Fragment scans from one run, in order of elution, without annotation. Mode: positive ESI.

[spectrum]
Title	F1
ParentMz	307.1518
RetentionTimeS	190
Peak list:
113.055 : 0.14
133.068 : 0.12
137.041 : 0.16
143.105 : 0.14
165.054 : 0.19
181.041 : 0.15
191.104 : 0.12
205.085 : 0.11
233.156 : 0.13
234.147 : 0.11
238.999 : 0.04
245.149 : 0.27
248.106 : 0.10
274.066 : 0.05
290.162 : 0.06
291.111 : 0.12
305.020 : 0.07
305.138 : 0.22
305.187 : 0.08
307.148 : 1.00

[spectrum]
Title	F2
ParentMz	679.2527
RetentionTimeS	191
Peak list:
137.048 : 0.08
151.044 : 0.05
159.076 : 0.04
199.110 : 0.06
227.023 : 0.04
239.057 : 0.04
300.077 : 0.04
311.172 : 0.05
319.120 : 0.05
322.194 : 0.04
333.143 : 0.05
335.107 : 0.04
335.168 : 0.06
337.047 : 0.04
337.100 : 0.43
338.012 : 0.04
338.093 : 0.15
339.172 : 0.04
344.164 : 0.07
349.020 : 0.04
349.176 : 0.04
363.166 : 0.04
365.138 : 1.00
365.187 : 0.07
366.030 : 0.04
366.136 : 0.19
366.195 : 0.04
367.168 : 0.04
367.203 : 0.06
368.150 : 0.07
385.162 : 0.04
399.186 : 0.04
404.105 : 0.05
426.080 : 0.04
431.143 : 0.04
434.223 : 0.05

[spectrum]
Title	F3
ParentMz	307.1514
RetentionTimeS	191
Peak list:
103.099 : 0.04
127.073 : 0.16
163.081 : 0.16
216.257 : 0.11
229.114 : 0.09
237.146 : 0.18
243.033 : 0.07
253.028 : 0.16
255.126 : 0.15
261.295 : 0.09
264.116 : 0.09
272.993 : 0.16
283.007 : 0.13
285.097 : 0.08
289.130 : 0.12
291.114 : 0.13
305.108 : 0.13
307.150 : 1.00

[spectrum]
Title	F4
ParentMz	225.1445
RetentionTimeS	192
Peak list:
97.062 : 0.76
121.028 : 0.82
121.069 : 0.88
127.109 : 0.93
135.077 : 0.72
143.109 : 0.71
148.080 : 0.54
163.114 : 1.00
165.117 : 0.63
183.032 : 0.72
183.057 : 0.63
185.076 : 0.72
189.096 : 0.94
189.124 : 0.75
207.126 : 0.97
209.081 : 0.40
209.152 : 0.74

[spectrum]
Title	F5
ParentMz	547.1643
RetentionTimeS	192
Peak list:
115.955 : 0.05
168.111 : 0.05
181.061 : 0.05
207.065 : 0.07
209.116 : 0.05
211.094 : 0.05
211.172 : 0.07
233.050 : 0.09
233.085 : 0.14
235.075 : 0.06
247.097 : 0.09
255.087 : 0.06
263.159 : 0.05
289.058 : 0.05
306.138 : 0.05
307.146 : 0.07
308.164 : 0.06
309.168 : 0.05
312.021 : 0.05
319.149 : 0.05
335.157 : 0.07
337.035 : 0.10
337.106 : 1.00
338.021 : 0.05
338.107 : 0.16
339.182 : 0.06
344.094 : 0.05
347.101 : 0.07
348.182 : 0.05
365.141 : 0.05
366.103 : 0.05
369.125 : 0.07
385.191 : 0.05
474.155 : 0.06
480.032 : 0.06
492.225 : 0.07

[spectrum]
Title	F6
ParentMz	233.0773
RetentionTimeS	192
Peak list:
95.087 : 0.10
98.061 : 0.08
101.061 : 0.10
217.089 : 0.14
233.075 : 1.00

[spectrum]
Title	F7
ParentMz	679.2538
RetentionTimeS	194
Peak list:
133.105 : 0.04
157.044 : 0.03
157.103 : 0.02
173.085 : 0.04
198.085 : 0.03
204.147 : 0.02
209.150 : 0.02
227.082 : 0.02
243.060 : 0.02
264.125 : 0.03
305.047 : 0.03
315.009 : 0.03
335.191 : 0.05
336.979 : 0.02
337.101 : 0.44
337.161 : 0.05
338.108 : 0.07
339.109 : 0.04
339.145 : 0.03
340.163 : 0.03
365.135 : 1.00
365.189 : 0.03
366.135 : 0.26
367.129 : 0.06
367.216 : 0.04
369.125 : 0.02
371.209 : 0.03
379.110 : 0.03
380.148 : 0.03
383.247 : 0.03
385.073 : 0.02
407.189 : 0.03
419.127 : 0.04
423.121 : 0.03
444.105 : 0.03
468.262 : 0.03

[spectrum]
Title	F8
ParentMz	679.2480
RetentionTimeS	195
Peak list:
81.059 : 0.06
133.088 : 0.06
147.089 : 0.07
149.062 : 0.06
160.990 : 0.06
167.070 : 0.07
181.043 : 0.05
196.931 : 0.07
211.176 : 0.11
225.139 : 0.05
239.144 : 0.07
245.064 : 0.05
265.100 : 0.04
279.133 : 0.05
281.134 : 0.05
287.144 : 0.05
289.183 : 0.07
293.151 : 0.04
297.073 : 0.05
315.175 : 0.05
335.090 : 0.08
335.127 : 0.05
337.102 : 0.61
338.088 : 0.06
351.179 : 0.08
358.121 : 0.05
362.115 : 0.07
363.152 : 0.06
364.206 : 0.06
365.134 : 1.00
365.194 : 0.06
366.134 : 0.16
367.209 : 0.09
369.172 : 0.06
378.208 : 0.06
393.118 : 0.05

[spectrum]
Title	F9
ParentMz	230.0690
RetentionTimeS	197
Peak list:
105.011 : 0.11
105.035 : 1.00
125.097 : 0.08
149.029 : 0.07
149.062 : 0.35
150.060 : 0.43
151.037 : 0.07
151.052 : 0.08
151.184 : 0.03
160.983 : 0.26
163.019 : 0.06
178.958 : 0.08
178.988 : 0.07
179.012 : 0.06
181.047 : 0.06
188.943 : 0.04
195.071 : 0.11
196.966 : 0.19
197.010 : 0.48
206.961 : 0.12
207.057 : 0.10
211.103 : 0.08
212.097 : 0.23
215.023 : 0.43
215.164 : 0.04
217.029 : 0.11
225.067 : 0.29

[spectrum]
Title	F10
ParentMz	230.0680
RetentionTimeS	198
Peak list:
100.994 : 0.09
105.035 : 0.53
106.033 : 0.09
131.005 : 0.02
135.115 : 0.13
149.043 : 0.16
150.064 : 0.26
151.115 : 0.16
160.971 : 0.09
160.994 : 0.13
163.034 : 0.09
178.967 : 0.07
179.006 : 0.25
181.035 : 0.08
185.039 : 0.12
190.143 : 0.07
197.007 : 0.31
207.052 : 0.36
212.088 : 0.10
214.970 : 0.11
215.019 : 1.00
216.032 : 0.09
225.072 : 0.05

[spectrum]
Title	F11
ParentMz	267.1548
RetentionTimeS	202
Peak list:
168.061 : 0.82
177.161 : 0.76
187.052 : 0.49
197.120 : 0.42
207.107 : 0.72
209.112 : 0.48
221.157 : 0.56
225.983 : 0.59
231.171 : 0.84
249.116 : 1.00
251.199 : 0.83

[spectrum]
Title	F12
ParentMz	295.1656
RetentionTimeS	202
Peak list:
85.061 : 0.08
95.066 : 0.06
121.044 : 0.13
126.060 : 0.04
133.061 : 0.05
135.077 : 0.10
155.110 : 0.07
161.113 : 0.05
163.150 : 0.05
165.087 : 0.06
166.848 : 0.03
191.101 : 0.06
193.157 : 0.10
197.122 : 0.08
199.139 : 0.05
207.141 : 0.05
209.125 : 0.06
215.006 : 0.03
219.139 : 0.05
235.125 : 0.05
237.081 : 0.03
237.147 : 0.02
248.123 : 0.04
259.155 : 0.09
268.055 : 0.04
275.187 : 0.05
276.922 : 0.02
277.087 : 0.03
277.153 : 0.36
277.186 : 0.05
278.177 : 0.13
279.198 : 0.04
285.037 : 0.05
293.225 : 0.04
295.166 : 1.00

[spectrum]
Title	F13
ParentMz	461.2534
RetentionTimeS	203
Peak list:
115.031 : 0.19
130.082 : 0.16
133.089 : 0.17
134.093 : 0.19
140.980 : 0.19
156.031 : 0.17
163.074 : 0.21
164.098 : 0.20
167.071 : 0.22
183.103 : 0.22
185.107 : 0.17
186.138 : 0.20
230.076 : 0.17
233.075 : 0.68
235.059 : 0.14
237.107 : 0.24
249.147 : 0.31
251.163 : 1.00
252.161 : 0.29
265.147 : 0.22
279.093 : 0.14
283.014 : 0.14
286.054 : 0.14
306.090 : 0.18
307.008 : 0.19
313.052 : 0.14
320.197 : 0.13
321.205 : 0.20
331.197 : 0.14
352.214 : 0.17
353.014 : 0.16
355.177 : 0.15
358.189 : 0.17
425.243 : 0.20
444.129 : 0.17
459.142 : 0.23

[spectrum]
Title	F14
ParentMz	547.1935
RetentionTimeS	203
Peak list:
97.071 : 0.02
171.040 : 0.02
181.038 : 0.02
181.055 : 0.02
183.101 : 0.02
185.105 : 0.02
186.057 : 0.02
214.113 : 0.02
216.091 : 0.02
232.100 : 0.03
233.078 : 0.21
233.116 : 0.04
265.148 : 0.02
266.112 : 0.02
267.161 : 0.02
277.174 : 0.02
281.164 : 0.02
285.016 : 0.02
307.184 : 0.03
309.168 : 0.02
321.026 : 0.02
329.941 : 0.02
331.109 : 0.02
335.179 : 0.11
336.119 : 0.02
337.104 : 1.00
337.859 : 0.02
338.103 : 0.25
339.166 : 0.03
339.201 : 0.03
341.107 : 0.02
341.174 : 0.02
364.093 : 0.02
378.073 : 0.02
502.238 : 0.02
530.199 : 0.02

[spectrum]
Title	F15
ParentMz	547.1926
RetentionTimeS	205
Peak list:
95.093 : 0.02
125.097 : 0.02
146.039 : 0.02
177.037 : 0.02
181.041 : 0.03
197.105 : 0.02
197.132 : 0.02
199.097 : 0.02
202.077 : 0.02
224.122 : 0.02
233.076 : 0.22
235.087 : 0.02
277.085 : 0.01
281.168 : 0.03
304.129 : 0.02
308.138 : 0.02
333.085 : 0.02
333.166 : 0.02
334.143 : 0.01
335.131 : 0.02
335.186 : 0.03
336.249 : 0.01
336.990 : 0.03
337.102 : 1.00
337.167 : 0.03
338.088 : 0.07
338.111 : 0.10
338.189 : 0.02
339.105 : 0.03
353.047 : 0.02
365.129 : 0.01
370.254 : 0.02
419.098 : 0.02
503.121 : 0.03
527.206 : 0.02
544.088 : 0.01

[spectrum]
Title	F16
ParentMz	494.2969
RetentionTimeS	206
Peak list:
89.062 : 0.69
99.019 : 0.10
131.074 : 0.12
133.085 : 1.00
134.086 : 0.11
151.034 : 0.10
160.989 : 0.21
161.093 : 0.10
177.111 : 0.62
178.109 : 0.18
199.118 : 0.09
207.044 : 0.13
219.117 : 0.09
221.138 : 0.30
223.135 : 0.09
223.156 : 0.09
227.083 : 0.10
233.076 : 0.19
251.166 : 0.10
267.048 : 0.12
283.119 : 0.10
285.077 : 0.12
285.142 : 0.17
302.973 : 0.17
303.018 : 0.14
311.078 : 0.19
313.077 : 0.20
326.117 : 0.09
333.165 : 0.11
353.124 : 0.13
355.114 : 0.10
380.160 : 0.09
386.149 : 0.10
432.245 : 0.09
474.249 : 0.13
494.299 : 0.11

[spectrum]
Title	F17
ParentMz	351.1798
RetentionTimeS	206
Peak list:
148.114 : 0.35
153.061 : 0.29
156.093 : 0.43
167.112 : 0.35
185.047 : 0.44
195.101 : 0.30
203.139 : 0.41
209.073 : 0.72
209.097 : 0.48
215.055 : 0.39
229.756 : 0.37
231.096 : 0.38
233.069 : 0.32
235.093 : 0.50
247.055 : 0.61
249.103 : 0.61
251.167 : 0.38
257.155 : 0.43
267.060 : 0.40
273.169 : 0.42
277.100 : 0.85
293.140 : 0.60
296.233 : 0.44
297.095 : 0.28
297.169 : 0.50
304.225 : 0.38
307.137 : 0.58
309.785 : 0.28
317.036 : 0.29
327.112 : 0.49
330.146 : 0.38
331.141 : 0.33
333.171 : 0.51
333.202 : 0.39
349.106 : 0.83
349.201 : 1.00

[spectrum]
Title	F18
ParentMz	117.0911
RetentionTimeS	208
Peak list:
89.062 : 0.26
117.091 : 1.00

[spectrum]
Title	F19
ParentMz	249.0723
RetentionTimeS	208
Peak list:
99.044 : 0.31
105.019 : 0.30
122.984 : 0.33
129.038 : 0.32
129.054 : 0.33
130.022 : 0.30
147.064 : 0.34
155.075 : 0.36
178.023 : 0.36
178.075 : 0.36
189.056 : 0.21
215.005 : 0.20
230.124 : 0.23
247.117 : 0.22
249.076 : 1.00

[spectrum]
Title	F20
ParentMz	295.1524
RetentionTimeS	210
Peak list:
97.067 : 0.46
99.032 : 0.83
107.052 : 0.75
172.970 : 0.78
177.161 : 0.76
192.112 : 0.55
195.121 : 0.40
197.013 : 0.44
197.100 : 0.67
205.116 : 0.49
215.013 : 0.86
215.080 : 0.24
217.123 : 0.67
219.138 : 0.86
237.190 : 0.54
238.955 : 0.39
249.183 : 0.15
259.147 : 0.72
261.101 : 0.31
267.053 : 0.30
270.719 : 0.21
275.153 : 0.78
276.206 : 0.45
277.107 : 0.67
279.140 : 0.43
293.116 : 0.66
293.142 : 0.41
293.173 : 1.00

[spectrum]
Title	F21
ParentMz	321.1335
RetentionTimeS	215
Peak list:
102.061 : 0.15
123.045 : 0.87
137.078 : 0.27
139.052 : 0.56
160.068 : 0.87
164.099 : 0.72
179.067 : 0.59
214.108 : 1.00
223.057 : 0.73
225.111 : 0.72
235.068 : 0.63
247.087 : 0.41
265.123 : 0.58
285.111 : 0.93
302.131 : 0.51
303.116 : 0.55
304.164 : 0.39
314.871 : 0.20

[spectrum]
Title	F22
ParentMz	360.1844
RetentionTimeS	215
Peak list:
95.085 : 0.11
105.021 : 0.11
105.040 : 0.09
127.071 : 0.11
133.066 : 0.08
135.079 : 0.08
151.103 : 0.07
163.030 : 0.09
163.075 : 1.00
165.083 : 0.10
167.065 : 0.10
167.109 : 0.06
168.060 : 0.07
175.075 : 0.07
179.106 : 0.08
215.132 : 0.06
224.077 : 0.08
227.099 : 0.07
230.133 : 0.09
237.071 : 0.08
237.146 : 0.08
253.049 : 0.07
258.121 : 0.06
263.069 : 0.13
282.155 : 0.07
285.067 : 0.06
287.132 : 0.05
299.192 : 0.07
305.179 : 0.08
307.185 : 0.06
325.121 : 0.05
331.121 : 0.10
341.168 : 0.12
344.141 : 0.14
358.205 : 0.05
360.179 : 0.07

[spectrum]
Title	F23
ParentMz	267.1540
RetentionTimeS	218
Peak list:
95.055 : 0.15
105.032 : 0.16
109.069 : 0.16
125.077 : 0.16
139.064 : 0.14
147.070 : 0.17
163.031 : 0.10
183.086 : 0.15
189.137 : 0.05
205.182 : 0.11
221.084 : 0.16
237.163 : 0.11
245.023 : 0.13
248.132 : 0.07
249.138 : 0.21
250.151 : 0.07
260.116 : 0.15
267.157 : 1.00

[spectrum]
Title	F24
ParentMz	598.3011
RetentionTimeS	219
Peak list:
81.076 : 0.04
91.049 : 0.04
97.067 : 0.04
99.041 : 0.05
101.062 : 0.05
129.070 : 0.04
149.063 : 0.04
163.057 : 0.04
167.074 : 0.04
174.136 : 0.04
179.063 : 0.04
181.046 : 0.04
184.073 : 1.00
211.067 : 0.04
237.134 : 0.05
238.153 : 0.04
239.084 : 0.05
249.059 : 0.04
281.171 : 0.06
283.074 : 0.05
296.035 : 0.04
299.072 : 0.04
318.184 : 0.04
324.073 : 0.04
337.100 : 0.07
367.344 : 0.04
387.132 : 0.03
401.152 : 0.04
416.150 : 0.04
479.318 : 0.04
489.214 : 0.04
566.295 : 0.04
581.269 : 0.04
591.341 : 0.04
596.247 : 0.04
598.299 : 0.59

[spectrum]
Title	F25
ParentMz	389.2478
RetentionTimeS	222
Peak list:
105.026 : 0.98
109.101 : 0.52
127.074 : 0.56
135.113 : 0.53
149.067 : 0.55
153.046 : 0.84
158.162 : 0.79
167.055 : 0.65
167.081 : 0.67
177.005 : 0.61
178.992 : 0.53
187.065 : 0.57
203.094 : 0.91
233.083 : 0.97
239.056 : 0.74
241.138 : 0.53
251.212 : 0.58
252.164 : 0.54
260.107 : 0.56
263.122 : 0.53
268.163 : 0.68
278.056 : 0.53
291.091 : 0.70
294.090 : 0.72
325.099 : 0.53
337.108 : 0.53
351.204 : 0.56
352.244 : 0.69
357.123 : 0.80
359.133 : 0.67
359.199 : 0.70
369.251 : 0.68
369.291 : 0.56
370.129 : 0.74
387.142 : 1.00
387.222 : 0.79

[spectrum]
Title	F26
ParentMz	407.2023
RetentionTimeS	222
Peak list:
91.045 : 0.81
137.044 : 0.64
157.098 : 0.58
164.083 : 0.52
173.050 : 0.49
183.107 : 0.42
188.115 : 0.50
189.039 : 0.40
199.094 : 0.72
211.079 : 0.82
213.020 : 0.33
225.095 : 0.89
233.062 : 0.45
236.140 : 0.49
249.116 : 0.84
251.104 : 0.80
265.136 : 0.49
275.107 : 0.65
280.066 : 0.63
285.055 : 0.60
288.186 : 0.42
291.166 : 0.47
293.130 : 0.43
301.119 : 0.51
309.179 : 0.42
317.254 : 0.73
332.145 : 0.56
339.120 : 0.42
343.123 : 0.56
345.249 : 0.42
374.198 : 0.42
384.187 : 0.43
390.251 : 0.55
391.176 : 0.48
391.263 : 0.50
405.204 : 1.00

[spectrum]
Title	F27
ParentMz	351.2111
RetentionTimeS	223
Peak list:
121.067 : 0.06
138.090 : 0.03
163.079 : 0.02
166.102 : 0.04
180.144 : 0.04
181.025 : 0.06
181.052 : 0.03
183.067 : 0.04
187.052 : 0.01
190.980 : 0.04
193.087 : 0.07
199.117 : 0.03
232.187 : 0.02
251.120 : 0.03
251.165 : 0.04
257.160 : 0.04
259.077 : 0.02
265.053 : 0.05
269.053 : 0.03
274.127 : 0.02
299.061 : 0.01
315.207 : 0.10
331.202 : 0.04
333.138 : 0.05
333.208 : 0.03
334.207 : 0.03
335.160 : 0.03
337.202 : 0.04
348.147 : 0.02
349.160 : 0.20
349.193 : 0.10
351.208 : 1.00

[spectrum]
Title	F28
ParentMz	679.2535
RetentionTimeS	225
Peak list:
97.067 : 0.05
133.069 : 0.06
168.100 : 0.06
181.053 : 0.05
191.092 : 0.05
193.102 : 0.05
203.104 : 0.09
204.084 : 0.05
205.129 : 0.05
217.084 : 0.06
233.161 : 0.07
239.128 : 0.05
247.091 : 0.07
277.082 : 0.07
337.102 : 0.88
338.048 : 0.06
338.110 : 0.15
338.152 : 0.05
339.106 : 0.06
351.178 : 0.05
363.121 : 0.05
365.130 : 1.00
365.198 : 0.08
366.113 : 0.13
366.145 : 0.23
367.145 : 0.17
367.182 : 0.07
393.219 : 0.05
393.254 : 0.06
404.990 : 0.05
417.077 : 0.05
421.152 : 0.06
431.096 : 0.06
467.166 : 0.05
491.231 : 0.05
509.233 : 0.06

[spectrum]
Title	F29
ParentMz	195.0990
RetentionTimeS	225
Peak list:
113.879 : 0.31
149.129 : 0.62
163.025 : 1.00
163.053 : 0.21
181.048 : 0.63

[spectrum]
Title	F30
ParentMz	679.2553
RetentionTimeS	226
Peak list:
97.066 : 0.04
112.090 : 0.03
131.087 : 0.07
133.104 : 0.03
154.098 : 0.04
155.106 : 0.04
173.095 : 0.04
187.128 : 0.03
201.119 : 0.03
212.081 : 0.04
253.123 : 0.03
263.086 : 0.03
273.164 : 0.03
283.147 : 0.04
335.179 : 0.08
337.108 : 0.37
337.158 : 0.03
338.120 : 0.11
339.111 : 0.04
343.103 : 0.03
351.238 : 0.03
365.051 : 0.14
365.091 : 0.21
365.133 : 1.00
365.205 : 0.04
366.121 : 0.16
366.143 : 0.21
367.135 : 0.05
367.200 : 0.04
387.196 : 0.05
391.203 : 0.04
439.245 : 0.03
477.304 : 0.03
506.273 : 0.04
645.350 : 0.03
663.318 : 0.03

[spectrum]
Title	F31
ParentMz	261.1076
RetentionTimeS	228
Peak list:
203.129 : 0.14
207.127 : 0.11
225.169 : 0.14
236.947 : 0.09
257.964 : 0.11
261.105 : 1.00

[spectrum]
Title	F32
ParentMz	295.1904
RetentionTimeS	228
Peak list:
99.032 : 0.71
99.081 : 0.71
138.097 : 0.45
149.066 : 0.51
151.034 : 0.39
151.079 : 0.45
159.067 : 0.42
163.112 : 0.68
167.007 : 0.50
171.119 : 0.38
181.113 : 0.48
181.204 : 0.38
191.107 : 0.56
197.079 : 0.45
209.096 : 0.54
209.120 : 1.00
210.109 : 0.27
214.056 : 0.29
219.139 : 0.34
219.216 : 0.50
235.141 : 0.38
239.076 : 0.47
243.188 : 0.35
251.223 : 0.45
258.116 : 0.55
261.198 : 0.73
267.042 : 0.46
273.131 : 0.46
277.185 : 0.58
277.217 : 0.51
278.176 : 0.48
279.132 : 0.25
279.188 : 0.45
279.210 : 0.33
287.094 : 0.45
293.186 : 0.78

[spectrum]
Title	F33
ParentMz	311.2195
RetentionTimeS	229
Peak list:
85.072 : 0.25
99.045 : 0.16
123.086 : 0.19
125.072 : 0.18
127.075 : 0.35
152.119 : 0.22
155.088 : 0.17
159.047 : 0.18
169.083 : 0.20
173.094 : 0.16
177.081 : 0.19
177.110 : 0.19
181.117 : 0.17
186.142 : 0.21
193.160 : 0.47
205.125 : 0.21
208.139 : 0.19
211.127 : 0.33
211.174 : 0.36
212.174 : 0.34
233.194 : 0.17
249.105 : 0.23
257.194 : 0.17
265.137 : 0.17
275.203 : 0.29
282.992 : 0.19
291.159 : 0.28
293.134 : 0.21
293.207 : 1.00
294.201 : 0.35
295.119 : 0.18
295.195 : 0.24
295.230 : 0.17
309.172 : 0.21
309.202 : 0.18
311.215 : 0.91

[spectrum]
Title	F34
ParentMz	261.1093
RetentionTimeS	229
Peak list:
97.066 : 0.08
125.094 : 0.11
207.108 : 0.06
226.962 : 0.04
227.165 : 0.12
241.185 : 0.14
243.171 : 0.12
259.253 : 0.09
261.105 : 1.00

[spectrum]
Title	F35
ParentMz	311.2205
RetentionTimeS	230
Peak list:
105.071 : 0.49
109.104 : 0.21
111.083 : 0.20
123.110 : 0.24
127.036 : 0.27
127.066 : 0.22
127.108 : 0.25
135.076 : 0.24
141.098 : 0.24
145.102 : 0.20
155.031 : 0.23
163.104 : 0.22
171.126 : 0.26
172.123 : 0.21
175.154 : 0.28
181.160 : 0.20
194.135 : 0.24
194.170 : 0.26
201.122 : 0.38
204.113 : 0.25
207.138 : 0.25
209.093 : 0.22
209.115 : 0.34
211.161 : 0.98
216.141 : 0.31
225.134 : 0.21
229.157 : 0.62
259.201 : 0.25
275.174 : 0.36
275.197 : 0.38
276.203 : 0.20
277.230 : 0.31
293.149 : 0.36
293.211 : 1.00
295.184 : 0.27
309.201 : 0.31

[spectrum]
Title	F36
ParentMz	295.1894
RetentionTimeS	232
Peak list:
85.024 : 0.16
95.072 : 0.10
99.076 : 0.14
107.080 : 0.14
111.076 : 0.14
113.057 : 0.12
149.089 : 0.15
159.111 : 0.13
163.059 : 0.11
163.115 : 0.36
173.135 : 0.12
177.092 : 0.20
181.121 : 0.24
182.090 : 0.20
183.102 : 0.13
183.142 : 0.12
191.109 : 0.22
192.144 : 0.12
195.070 : 0.11
195.139 : 0.16
199.063 : 0.17
209.115 : 1.00
210.049 : 0.12
211.066 : 0.10
212.158 : 0.12
219.083 : 0.17
235.030 : 0.13
235.120 : 0.12
249.088 : 0.10
260.173 : 0.11
275.199 : 0.11
277.126 : 0.14
277.174 : 0.52
293.127 : 0.17
293.168 : 0.21
293.190 : 0.19

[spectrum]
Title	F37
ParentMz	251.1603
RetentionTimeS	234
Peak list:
145.100 : 0.04
150.075 : 0.06
151.116 : 0.05
165.077 : 0.06
191.089 : 0.04
215.069 : 0.10
233.153 : 0.05
234.157 : 0.05
235.162 : 0.06
249.151 : 0.06
251.161 : 1.00

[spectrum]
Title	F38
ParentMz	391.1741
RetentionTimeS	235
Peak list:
86.094 : 0.08
95.032 : 0.06
109.064 : 0.07
125.096 : 0.06
149.025 : 0.25
160.974 : 0.11
166.993 : 0.08
189.094 : 0.08
203.103 : 0.06
207.120 : 0.06
211.130 : 0.06
216.056 : 0.11
227.130 : 0.06
231.134 : 0.08
233.079 : 0.06
238.057 : 0.09
240.010 : 0.05
245.103 : 0.07
245.138 : 0.29
250.143 : 0.11
262.113 : 0.11
265.160 : 0.07
269.125 : 0.09
285.118 : 0.07
291.092 : 0.07
292.179 : 0.06
311.198 : 0.06
311.226 : 0.05
329.179 : 0.07
347.165 : 0.07
355.147 : 0.06
356.143 : 0.06
373.151 : 0.05
373.211 : 0.06
389.193 : 0.33
391.177 : 1.00

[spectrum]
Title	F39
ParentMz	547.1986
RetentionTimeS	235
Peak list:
99.080 : 0.02
133.079 : 0.02
149.102 : 0.02
167.076 : 0.03
177.120 : 0.03
183.025 : 0.02
190.070 : 0.02
205.080 : 0.03
221.151 : 0.02
223.091 : 0.03
233.076 : 0.14
234.068 : 0.04
234.154 : 0.02
235.160 : 0.02
252.121 : 0.02
267.194 : 0.03
321.188 : 0.03
333.180 : 0.03
334.152 : 0.03
336.205 : 0.03
337.105 : 1.00
337.158 : 0.03
338.103 : 0.24
339.109 : 0.09
339.202 : 0.02
345.047 : 0.03
365.119 : 0.02
371.667 : 0.03
393.215 : 0.03
473.276 : 0.02
487.273 : 0.02
514.283 : 0.02
528.286 : 0.02
544.271 : 0.02
545.340 : 0.04
547.204 : 0.02

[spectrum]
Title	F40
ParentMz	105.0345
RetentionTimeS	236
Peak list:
105.000 : 0.12
105.035 : 1.00

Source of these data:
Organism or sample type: Homo sapiens
Mass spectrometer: maXis
Study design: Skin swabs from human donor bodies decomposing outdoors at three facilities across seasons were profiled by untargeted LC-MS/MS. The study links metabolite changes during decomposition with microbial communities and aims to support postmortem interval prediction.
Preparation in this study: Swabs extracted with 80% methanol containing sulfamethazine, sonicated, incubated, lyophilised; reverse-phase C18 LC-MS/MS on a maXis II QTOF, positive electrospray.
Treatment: decomposition of donor body outdoors
Clinical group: deceased
Material: skin swab
Extract: 80% methanol
Method: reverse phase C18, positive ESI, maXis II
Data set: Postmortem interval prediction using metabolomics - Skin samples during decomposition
